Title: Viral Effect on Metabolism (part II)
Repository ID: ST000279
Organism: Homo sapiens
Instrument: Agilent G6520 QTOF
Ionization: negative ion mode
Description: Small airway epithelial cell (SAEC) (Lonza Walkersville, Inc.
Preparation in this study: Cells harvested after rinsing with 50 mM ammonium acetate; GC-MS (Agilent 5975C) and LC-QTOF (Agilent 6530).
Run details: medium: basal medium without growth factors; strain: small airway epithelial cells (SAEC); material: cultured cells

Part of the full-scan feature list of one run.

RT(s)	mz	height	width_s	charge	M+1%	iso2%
150	194.983	1.1e3	18	-	-	-
151	630.959	1.3e3	9	-	-	-
151	176.893	8.8e2	6	-	-	-
151	272.880	7.9e2	8	-	-	-
152	580.964	1.6e3	14	-	-	-
152	294.981	8.7e2	6	-	-	-
153	530.966	1.6e3	15	-	-	-
153	272.884	8.0e2	7	-	-	-
153	275.219	8.0e2	9	-	-	-
154	174.955	1.3e3	20	-	-	-
154	210.920	1.1e3	10	-	-	-
155	205.158	8.4e2	12	-	-	-
155	114.929	7.6e2	8	-	-	-
156	225.081	1.3e3	10	-	-	-
156	395.262	8.9e2	6	-	-	-
156	419.239	8.6e2	17	-	-	-
159	311.165	1.6e3	8	-	-	-
159	265.025	1.4e3	20	-	-	-
159	423.291	9.1e2	17	-	-	-
159	493.371	8.4e2	13	-	-	-
159	479.351	7.4e2	17	-	-	-
160	176.983	1.5e3	32	-	-	-
160	395.259	1.3e3	16	-	-	-
160	409.273	1.2e3	19	1	31	-
160	307.015	1.1e3	16	-	-	-
160	294.984	8.7e2	7	-	-	-
160	289.070	8.5e2	9	-	-	-
160	305.022	8.0e2	13	-	-	-
161	194.986	1.2e3	20	-	-	-
161	262.069	1.0e3	19	-	-	-
161	287.099	9.1e2	23	-	-	-
161	271.025	8.6e2	15	-	-	-
161	244.990	7.8e2	13	-	-	-
161	465.334	7.6e2	7	-	-	-
162	244.986	9.1e2	19	-	-	-
163	409.278	1.0e3	17	-	-	-
163	386.818	8.7e2	23	-	-	-
164	339.032	1.5e3	19	-	-	-
164	248.055	1.2e3	12	-	-	-
164	94.980	7.5e2	8	-	-	-
165	194.054	7.9e2	15	-	-	-
166	220.064	8.9e2	18	-	-	-
166	262.073	8.6e2	12	-	-	-
167	125.007	1.4e3	5	-	-	-
167	269.044	1.1e3	6	-	-	-
167	217.002	9.6e2	12	-	-	-
168	780.028	1.4e3	23	-	-	-
168	202.052	9.7e2	18	-	-	-
168	116.997	9.3e2	12	-	-	-
168	267.233	7.7e2	4	-	-	-
169	344.980	1.6e3	22	-	-	-
169	354.853	8.9e2	23	-	-	-
170	274.053	1.6e3	18	-	-	-
173	176.994	1.5e3	6	-	-	-
173	173.969	1.5e3	6	-	-	-
173	211.078	1.3e3	5	-	-	-
173	174.071	1.1e3	6	-	-	-
173	327.026	8.1e2	6	-	-	-
174	339.044	1.6e3	6	-	-	-
174	344.997	1.6e3	6	-	-	-
174	210.933	1.5e3	6	-	-	-
174	138.951	1.4e3	5	-	-	-
174	215.049	1.4e3	5	-	-	-
174	241.230	1.2e3	6	-	-	-
174	174.968	1.1e3	5	-	-	-
174	202.065	1.1e3	6	-	-	-
175	261.071	1.6e3	5	-	-	-
175	255.040	1.5e3	5	-	-	-
175	275.120	1.2e3	6	-	-	-
175	397.146	8.1e2	8	-	-	-
176	281.262	1.6e3	5	-	-	-
176	262.088	1.0e3	5	-	-	-
176	291.114	9.9e2	4	-	-	-
176	265.043	9.5e2	5	-	-	-
176	155.957	9.2e2	6	-	-	-
177	194.996	1.2e3	5	-	-	-
177	199.182	1.2e3	6	-	-	-
177	133.007	1.1e3	6	-	-	-
177	134.984	1.1e3	6	-	-	-
177	132.948	1.1e3	6	-	-	-
177	254.152	7.6e2	6	-	-	-
177	253.231	7.4e2	6	-	-	-
179	381.373	9.2e2	4	-	-	-
180	269.042	1.6e3	24	-	-	-
180	208.935	1.3e3	5	-	-	-
181	365.108	1.1e3	4	-	-	-
181	291.101	9.6e2	29	-	-	-
181	270.882	7.6e2	6	-	-	-
182	265.026	1.3e3	37	-	-	-
182	192.903	7.9e2	10	-	-	-
183	275.104	1.3e3	7	-	-	-
183	194.058	1.1e3	4	-	-	-
183	176.929	7.6e2	24	-	-	-
184	119.136	1.4e3	9	-	-	-
184	316.061	9.0e2	17	-	-	-
185	344.981	1.4e3	6	-	-	-
185	419.237	9.0e2	20	-	-	-
186	262.072	1.1e3	18	-	-	-
186	365.112	9.5e2	27	-	-	-
186	447.268	9.0e2	16	-	-	-
186	276.052	7.8e2	14	-	-	-
187	210.920	1.2e3	13	-	-	-
187	307.009	1.2e3	21	-	-	-
188	183.008	1.1e3	13	-	-	-
189	208.933	1.6e3	9	-	-	-
189	156.950	1.2e3	15	-	-	-
189	341.027	1.1e3	18	-	-	-
189	353.205	8.1e2	14	-	-	-
189	354.853	7.7e2	45	-	-	-
189	213.182	7.5e2	15	-	-	-
189	119.976	7.4e2	34	-	-	-
190	254.139	8.5e2	35	-	-	-
191	244.986	1.2e3	24	-	-	-
191	286.912	9.7e2	30	-	-	-
191	234.048	9.6e2	14	-	-	-
192	248.048	1.5e3	17	-	-	-
192	327.014	8.9e2	20	-	-	-
193	194.905	1.4e3	15	-	-	-
193	132.996	1.2e3	13	-	-	-
193	291.097	1.0e3	9	-	-	-
193	235.043	7.5e2	13	-	-	-
194	279.161	1.1e3	9	-	-	-
194	780.028	1.1e3	271	-	-	-
194	351.098	1.0e3	8	-	-	-
194	352.854	9.8e2	17	-	-	-
194	116.999	9.2e2	11	-	-	-
195	208.935	1.6e3	36	-	-	-
195	183.006	1.0e3	5	-	-	-
195	186.974	9.4e2	18	-	-	-
195	381.371	7.4e2	15	-	-	-
197	653.299	1.0e3	11	-	-	-
197	271.025	9.7e2	7	-	-	-
197	390.812	8.7e2	17	-	-	-
198	448.269	7.6e2	8	-	-	-
199	194.985	1.5e3	27	-	-	-
199	341.107	1.3e3	89	-	-	-
199	266.149	1.1e3	9	-	-	-
199	263.098	8.7e2	15	-	-	-
199	94.981	8.7e2	53	-	-	-
200	210.925	1.4e3	28	-	-	-
200	287.101	1.1e3	29	-	-	-
200	386.817	9.5e2	106	-	-	-
200	354.857	7.6e2	13	-	-	-
200	289.121	7.6e2	21	-	-	-
201	345.089	9.9e2	33	-	-	-
201	447.269	9.7e2	48	-	-	-
201	367.358	9.6e2	17	-	-	-
201	277.049	7.7e2	20	-	-	-
202	132.936	1.5e3	461	-	-	-
202	433.291	1.2e3	75	-	-	-
202	326.186	1.1e3	8	-	-	-
203	341.103	1.1e3	15	-	-	-
203	581.366	9.2e2	30	-	-	-
203	282.252	7.6e2	17	-	-	-
204	312.987	8.3e2	19	-	-	-
204	195.048	7.9e2	12	-	-	-
204	250.978	7.9e2	7	-	-	-
205	248.054	1.4e3	8	-	-	-
205	262.072	1.3e3	47	-	-	-
205	432.272	1.1e3	17	-	-	-
205	315.253	9.6e2	72	-	-	-
205	235.000	9.2e2	23	-	-	-
206	234.045	1.2e3	6	-	-	-
207	339.327	1.3e3	14	-	-	-
207	248.051	1.3e3	9	-	-	-
207	289.077	1.2e3	7	-	-	-
208	155.946	1.2e3	58	-	-	-
208	271.014	1.1e3	10	-	-	-
208	258.920	1.1e3	18	-	-	-
208	188.938	1.1e3	29	-	-	-
208	257.046	1.1e3	27	-	-	-
208	352.857	9.0e2	17	-	-	-
208	377.081	8.0e2	10	-	-	-
208	419.243	7.5e2	6	-	-	-
209	186.973	9.0e2	22	-	-	-
209	312.171	8.4e2	19	-	-	-
209	114.926	8.1e2	34	-	-	-
210	269.044	1.2e3	17	-	-	-
210	706.999	7.8e2	8	-	-	-
211	297.153	1.6e3	17	1	21	-
211	344.984	1.3e3	46	-	-	-
213	339.199	1.0e3	37	-	-	-
214	291.099	9.7e2	6	-	-	-
215	257.046	1.1e3	39	-	-	-
215	984.988	8.5e2	16	-	-	-
216	176.983	1.4e3	54	-	-	-
216	341.026	1.2e3	62	-	-	-
217	694.955	1.6e3	371	-	-	-
217	265.029	1.2e3	39	-	-	-
217	334.142	8.0e2	19	-	-	-
219	210.921	1.1e3	28	-	-	-
220	250.035	9.3e2	9	-	-	-
220	234.998	8.9e2	18	-	-	-
221	119.135	1.3e3	8	-	-	-
221	145.035	7.8e2	6	-	-	-
222	174.956	1.3e3	30	-	-	-
222	244.986	1.1e3	19	-	-	-
223	248.053	1.5e3	26	-	-	-
224	297.274	9.5e2	9	-	-	-
225	135.971	1.5e3	58	-	-	-
